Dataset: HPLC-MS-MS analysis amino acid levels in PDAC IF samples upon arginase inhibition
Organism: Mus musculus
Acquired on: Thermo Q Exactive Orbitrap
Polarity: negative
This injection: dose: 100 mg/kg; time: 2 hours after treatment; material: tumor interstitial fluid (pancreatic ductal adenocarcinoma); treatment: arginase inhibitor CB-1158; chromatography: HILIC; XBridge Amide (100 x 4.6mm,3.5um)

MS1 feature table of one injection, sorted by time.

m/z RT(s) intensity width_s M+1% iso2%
248.974 220 1.9e5 14 - -
349.206 220 1.8e5 7 - -
461.182 220 1.7e5 9 - -
287.223 220 1.5e5 7 - -
268.118 220 1.4e5 11 - -
279.356 220 1.3e5 7 - -
273.186 220 1.3e5 6 - -
170.028 220 7.0e4 9 - -
188.003 221 9.2e5 10 - -
247.170 221 9.1e5 9 - -
213.186 221 4.6e5 9 - -
138.020 221 3.8e5 10 - -
149.995 221 3.7e5 18 - -
417.205 221 2.5e5 4 - -
333.193 221 2.4e5 9 - -
164.072 221 2.3e5 11 - -
237.186 221 1.3e5 11 - -
427.273 221 1.1e5 6 - -
122.000 221 1.0e5 6 - -
117.075 221 8.3e4 192 - -
376.997 223 5.4e5 19 11 38
430.014 223 4.0e5 5 - -
431.051 223 2.8e5 9 - -
344.154 223 2.1e5 7 - -
155.072 223 1.5e5 21 - -
235.171 223 1.2e5 9 - -
311.151 223 1.1e5 6 - -
251.130 223 1.1e5 6 - -
257.213 223 9.4e4 24 - -
315.135 223 7.6e4 9 - -
317.213 224 7.8e5 9 21 -
339.145 224 6.1e5 11 17 -
307.228 224 5.3e5 7 20 -
151.040 224 4.9e5 15 - -
211.171 224 3.7e5 9 - -
405.229 224 3.6e5 8 - -
171.103 224 2.2e5 28 - -
447.349 224 1.0e5 12 - -
323.224 224 9.8e4 8 - -
277.144 224 8.6e4 6 - -
449.364 224 8.4e4 15 - -
253.181 224 8.1e4 22 - -
169.878 224 8.0e4 11 - -
167.878 224 8.0e4 12 - -
173.118 224 7.9e4 9 - -
285.244 224 6.3e4 6 - -
237.150 226 6.1e5 9 18 -
245.140 226 2.7e5 14 - -
158.911 226 8.9e4 13 - -
445.333 226 8.8e4 15 - -
219.106 226 6.5e4 9 - -
393.205 226 5.6e4 12 - -
475.380 226 5.2e4 9 - -
136.017 226 4.5e4 9 - -
177.165 227 2.7e5 11 - -
249.150 227 1.1e5 11 - -
185.082 227 7.2e4 28 - -
229.181 227 7.2e4 21 - -
249.033 229 1.9e5 12 - -
209.155 230 1.6e5 11 - -
185.155 230 1.5e5 17 - -
455.013 230 7.4e4 9 - -
473.364 230 6.9e4 12 - -
235.134 230 4.2e4 13 - -
443.316 230 3.8e4 6 - -
219.139 230 3.8e4 11 - -
221.067 230 3.6e4 9 - -
141.022 230 3.5e4 9 - -
331.205 232 3.0e5 18 21 26
158.912 232 9.6e4 23 - -
68.996 232 8.3e4 15 - -
477.177 232 8.1e4 9 - -
207.139 232 6.0e4 14 - -
123.045 234 6.5e5 15 7 -
281.213 234 5.7e5 9 19 -
359.223 234 3.6e5 12 27 -
417.156 234 1.7e5 10 25 -
223.134 234 1.7e5 15 - -
303.173 234 8.8e4 10 - -
132.057 234 7.5e4 13 - -
329.115 234 6.8e4 10 - -
231.124 234 4.9e4 8 - -
193.091 234 3.9e4 8 - -
292.203 234 3.8e4 6 - -
315.173 235 3.8e5 7 19 32
257.176 235 3.0e5 9 - -
291.145 235 2.5e5 15 - -
175.149 235 1.4e5 9 - -
453.133 235 8.3e4 9 - -
336.227 235 8.2e4 19 - -
261.186 235 7.6e4 9 - -
393.301 235 4.7e4 7 - -
168.031 235 3.6e4 9 - -
207.012 236 8.3e5 10 10 -
447.135 236 8.0e5 9 18 -
361.239 236 4.7e5 9 23 -
277.158 236 3.8e5 9 - -
118.904 236 3.1e5 13 - -
162.894 236 3.0e5 12 - -
160.897 236 2.9e5 12 - -
337.239 236 1.9e5 16 - -
377.174 236 1.5e5 6 - -
339.159 236 1.2e5 7 - -
361.200 236 1.1e5 6 - -
120.901 236 1.0e5 18 - -
337.169 236 8.6e4 7 - -
468.932 236 7.7e4 6 - -
307.205 236 7.1e4 10 - -
379.216 236 6.4e4 6 - -
339.219 236 5.6e4 6 - -
118.041 236 5.5e4 15 - -
251.165 236 4.6e4 10 - -
126.031 236 3.3e4 9 - -
159.939 236 3.1e4 9 - -
293.176 238 5.0e5 9 20 -
183.139 238 3.9e5 10 12 -
116.907 238 3.5e5 13 - -
91.030 238 2.3e5 17 - -
149.134 238 2.2e5 9 - -
155.874 238 1.7e5 10 - -
481.354 238 1.4e5 6 - -
146.908 238 9.8e4 13 - -
323.184 238 7.5e4 6 - -
165.129 238 7.3e4 8 - -
154.051 238 5.7e4 6 - -
277.130 238 5.4e4 7 - -
87.045 238 3.3e4 33 - -
299.150 238 3.3e4 10 - -
275.142 239 6.3e5 7 16 32
265.181 239 5.6e5 11 18 -
163.113 239 4.4e5 8 - -
450.359 239 4.3e5 6 28 -
209.118 239 3.2e5 8 - -
279.124 239 2.6e5 7 - -
337.143 239 2.5e5 7 - -
360.715 239 2.4e5 7 - -
362.715 239 2.2e5 7 - -
479.338 239 1.8e5 6 - -
283.109 239 1.8e5 7 - -
321.168 239 1.7e5 6 - -
269.139 239 1.7e5 9 - -
449.151 239 1.3e5 10 - -
375.218 239 1.2e5 10 - -
207.103 239 1.1e5 10 - -
164.891 239 9.6e4 13 - -
377.200 239 9.4e4 8 - -
157.872 239 8.9e4 7 - -
195.066 239 8.3e4 10 - -
185.028 239 7.6e4 8 - -
141.011 239 6.0e4 19 - -
313.120 239 5.8e4 6 - -
181.051 239 5.7e4 8 - -
329.153 239 5.6e4 6 - -
191.108 239 5.4e4 16 - -
267.101 239 5.3e4 12 - -
126.900 239 5.0e4 6 - -
150.056 239 3.9e4 16 - -
136.892 241 5.3e5 6 - -
311.223 241 4.2e5 11 21 -
422.328 241 3.4e5 7 - -
227.166 241 3.2e5 10 - -
157.087 241 2.4e5 10 - -
429.302 241 2.1e5 6 - -
135.895 241 1.6e5 6 - -
263.166 241 1.0e5 10 - -
489.323 241 1.0e5 6 - -
225.008 241 9.9e4 7 - -
413.182 241 9.4e4 6 - -
355.140 241 9.3e4 6 - -
125.900 241 6.9e4 20 - -
371.200 241 5.9e4 14 - -
347.200 241 5.8e4 11 - -
377.233 241 4.3e4 17 - -
313.239 242 7.2e5 8 19 -
248.080 242 6.1e5 7 24 -
155.108 242 4.5e5 8 - -
335.223 242 3.7e5 19 - -
483.177 242 3.1e5 7 25 -
167.108 242 3.0e5 7 - -
467.203 242 1.8e5 7 - -
379.249 242 1.5e5 16 - -
315.197 242 1.5e5 8 - -
481.187 242 1.4e5 8 - -
349.216 242 1.2e5 8 - -
236.078 242 1.1e5 7 - -
429.227 242 1.0e5 6 - -
96.302 242 9.8e4 6 - -
147.118 242 9.3e4 8 - -
391.286 242 8.6e4 13 - -
309.208 242 8.5e4 13 - -
389.270 242 7.8e4 6 - -
281.177 242 7.8e4 17 - -
255.088 242 7.7e4 7 - -
384.997 242 6.3e4 6 - -
311.127 242 6.1e4 8 - -
295.192 242 4.9e4 7 - -
225.150 242 4.4e4 20 - -
338.242 242 4.4e4 11 - -
229.144 242 3.9e4 16 - -
269.176 242 3.4e4 8 - -
